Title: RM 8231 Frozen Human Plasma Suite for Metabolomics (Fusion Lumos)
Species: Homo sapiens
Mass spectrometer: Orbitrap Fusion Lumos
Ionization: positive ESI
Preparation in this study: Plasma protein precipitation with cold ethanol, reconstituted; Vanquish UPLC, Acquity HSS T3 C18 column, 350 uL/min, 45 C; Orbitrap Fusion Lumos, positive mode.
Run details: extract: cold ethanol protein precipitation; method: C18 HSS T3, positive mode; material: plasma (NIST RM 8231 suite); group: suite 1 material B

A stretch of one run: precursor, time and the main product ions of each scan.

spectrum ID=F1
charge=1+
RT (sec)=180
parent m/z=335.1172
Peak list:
m/z=95.085 | relInt=4
m/z=101.008 | relInt=18
m/z=119.018 | relInt=45
m/z=129.039 | relInt=4
m/z=137.029 | relInt=10
m/z=145.034 | relInt=23
m/z=161.029 | relInt=4
m/z=163.045 | relInt=6
m/z=179.039 | relInt=5
m/z=187.044 | relInt=65
m/z=189.060 | relInt=5
m/z=205.055 | relInt=100
m/z=207.070 | relInt=5
m/z=249.081 | relInt=5

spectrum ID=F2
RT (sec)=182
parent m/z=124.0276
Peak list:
m/z=78.041 | relInt=15
m/z=95.048 | relInt=19
m/z=96.052 | relInt=100
m/z=106.047 | relInt=17
m/z=112.038 | relInt=4

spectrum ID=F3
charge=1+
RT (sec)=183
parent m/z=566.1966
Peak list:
m/z=64.090 | relInt=4
m/z=136.075 | relInt=30
m/z=158.902 | relInt=4
m/z=222.060 | relInt=44
m/z=240.071 | relInt=43
m/z=258.081 | relInt=51
m/z=324.107 | relInt=7
m/z=342.118 | relInt=5
m/z=352.150 | relInt=4
m/z=358.113 | relInt=6
m/z=367.113 | relInt=12
m/z=368.096 | relInt=9
m/z=385.123 | relInt=53
m/z=386.107 | relInt=14
m/z=403.134 | relInt=100

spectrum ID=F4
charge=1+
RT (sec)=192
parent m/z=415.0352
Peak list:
m/z=73.046 | relInt=65
m/z=91.057 | relInt=85
m/z=313.204 | relInt=9
m/z=326.966 | relInt=7
m/z=331.214 | relInt=7
m/z=344.975 | relInt=100
m/z=415.035 | relInt=21

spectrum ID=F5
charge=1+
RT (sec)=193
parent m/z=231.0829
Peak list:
m/z=51.070 | relInt=3
m/z=55.054 | relInt=4
m/z=56.965 | relInt=6
m/z=67.054 | relInt=3
m/z=69.069 | relInt=5
m/z=70.065 | relInt=4
m/z=71.068 | relInt=3
m/z=79.053 | relInt=4
m/z=81.069 | relInt=4
m/z=82.995 | relInt=4
m/z=83.085 | relInt=4
m/z=86.096 | relInt=3
m/z=87.099 | relInt=3
m/z=91.053 | relInt=6
m/z=93.069 | relInt=5
m/z=105.069 | relInt=7
m/z=119.085 | relInt=4
m/z=120.938 | relInt=3
m/z=129.125 | relInt=3
m/z=133.101 | relInt=5
m/z=142.876 | relInt=3
m/z=143.087 | relInt=4
m/z=144.091 | relInt=3
m/z=147.013 | relInt=4
m/z=159.895 | relInt=4
m/z=163.045 | relInt=3
m/z=231.083 | relInt=100

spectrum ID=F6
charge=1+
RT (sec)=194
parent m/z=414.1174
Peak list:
m/z=56.965 | relInt=17
m/z=98.975 | relInt=7
m/z=110.975 | relInt=17
m/z=128.985 | relInt=16
m/z=142.053 | relInt=7
m/z=146.996 | relInt=6
m/z=160.064 | relInt=11
m/z=168.991 | relInt=25
m/z=170.048 | relInt=10
m/z=187.002 | relInt=59
m/z=188.022 | relInt=15
m/z=188.059 | relInt=13
m/z=189.006 | relInt=7
m/z=189.043 | relInt=11
m/z=205.012 | relInt=26
m/z=206.033 | relInt=10
m/z=206.069 | relInt=48
m/z=223.002 | relInt=8
m/z=224.080 | relInt=37
m/z=229.012 | relInt=13
m/z=241.012 | relInt=23
m/z=260.079 | relInt=8
m/z=281.080 | relInt=24
m/z=282.075 | relInt=54
m/z=299.090 | relInt=34
m/z=300.086 | relInt=100
m/z=344.975 | relInt=6
m/z=414.117 | relInt=11

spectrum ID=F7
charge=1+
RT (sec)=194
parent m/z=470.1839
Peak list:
m/z=158.927 | relInt=4
m/z=186.922 | relInt=5
m/z=206.995 | relInt=2
m/z=226.044 | relInt=6
m/z=228.020 | relInt=8
m/z=244.014 | relInt=5
m/z=246.032 | relInt=6
m/z=256.016 | relInt=11
m/z=262.026 | relInt=7
m/z=272.011 | relInt=5
m/z=274.026 | relInt=16
m/z=280.037 | relInt=2
m/z=290.022 | relInt=6
m/z=308.032 | relInt=3
m/z=328.077 | relInt=3
m/z=339.093 | relInt=4
m/z=346.083 | relInt=3
m/z=357.100 | relInt=21
m/z=375.110 | relInt=31
m/z=393.121 | relInt=10
m/z=397.180 | relInt=2
m/z=470.184 | relInt=100

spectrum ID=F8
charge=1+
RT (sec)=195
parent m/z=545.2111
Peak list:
m/z=110.975 | relInt=11
m/z=113.148 | relInt=5
m/z=128.985 | relInt=5
m/z=168.992 | relInt=10
m/z=176.065 | relInt=94
m/z=187.001 | relInt=15
m/z=188.058 | relInt=8
m/z=206.069 | relInt=17
m/z=211.002 | relInt=7
m/z=223.001 | relInt=11
m/z=224.079 | relInt=18
m/z=229.012 | relInt=14
m/z=241.012 | relInt=24
m/z=242.069 | relInt=7
m/z=260.079 | relInt=8
m/z=272.081 | relInt=8
m/z=281.020 | relInt=5
m/z=281.080 | relInt=30
m/z=282.075 | relInt=58
m/z=299.090 | relInt=48
m/z=300.085 | relInt=100
m/z=301.033 | relInt=10
m/z=319.042 | relInt=8
m/z=319.155 | relInt=7
m/z=413.057 | relInt=5
m/z=414.117 | relInt=92
m/z=432.127 | relInt=34
m/z=460.222 | relInt=38

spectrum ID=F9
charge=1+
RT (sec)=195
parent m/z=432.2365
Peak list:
m/z=56.964 | relInt=7
m/z=73.046 | relInt=7
m/z=86.096 | relInt=5
m/z=91.057 | relInt=9
m/z=98.983 | relInt=15
m/z=160.063 | relInt=4
m/z=176.065 | relInt=4
m/z=188.059 | relInt=5
m/z=189.042 | relInt=8
m/z=189.061 | relInt=4
m/z=206.069 | relInt=24
m/z=207.072 | relInt=7
m/z=224.079 | relInt=15
m/z=225.082 | relInt=7
m/z=301.143 | relInt=10
m/z=302.146 | relInt=17
m/z=319.060 | relInt=5
m/z=319.153 | relInt=56
m/z=320.156 | relInt=100
m/z=337.163 | relInt=4
m/z=338.166 | relInt=11

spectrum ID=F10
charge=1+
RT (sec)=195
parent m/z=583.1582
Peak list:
m/z=91.086 | relInt=5
m/z=142.904 | relInt=5
m/z=176.065 | relInt=47
m/z=224.949 | relInt=6
m/z=252.942 | relInt=9
m/z=266.959 | relInt=11
m/z=270.953 | relInt=8
m/z=284.971 | relInt=6
m/z=337.995 | relInt=8
m/z=338.032 | relInt=69
m/z=356.043 | relInt=47
m/z=380.043 | relInt=8
m/z=392.043 | relInt=11
m/z=410.053 | relInt=7
m/z=422.123 | relInt=6
m/z=450.121 | relInt=10
m/z=451.116 | relInt=100
m/z=468.131 | relInt=32
m/z=469.127 | relInt=62
m/z=470.076 | relInt=10
m/z=583.156 | relInt=74

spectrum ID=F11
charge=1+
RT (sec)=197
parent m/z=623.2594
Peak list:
m/z=114.086 | relInt=2
m/z=157.831 | relInt=2
m/z=176.064 | relInt=20
m/z=177.070 | relInt=2
m/z=199.861 | relInt=2
m/z=323.124 | relInt=5
m/z=341.135 | relInt=19
m/z=357.100 | relInt=6
m/z=375.111 | relInt=10
m/z=393.123 | relInt=2
m/z=397.091 | relInt=5
m/z=470.183 | relInt=25
m/z=488.193 | relInt=17
m/z=538.169 | relInt=3
m/z=623.259 | relInt=100

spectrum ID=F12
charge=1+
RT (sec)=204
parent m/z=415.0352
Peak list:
m/z=61.010 | relInt=5
m/z=73.046 | relInt=66
m/z=91.056 | relInt=95
m/z=313.203 | relInt=10
m/z=326.965 | relInt=7
m/z=331.213 | relInt=5
m/z=344.975 | relInt=100
m/z=415.035 | relInt=24
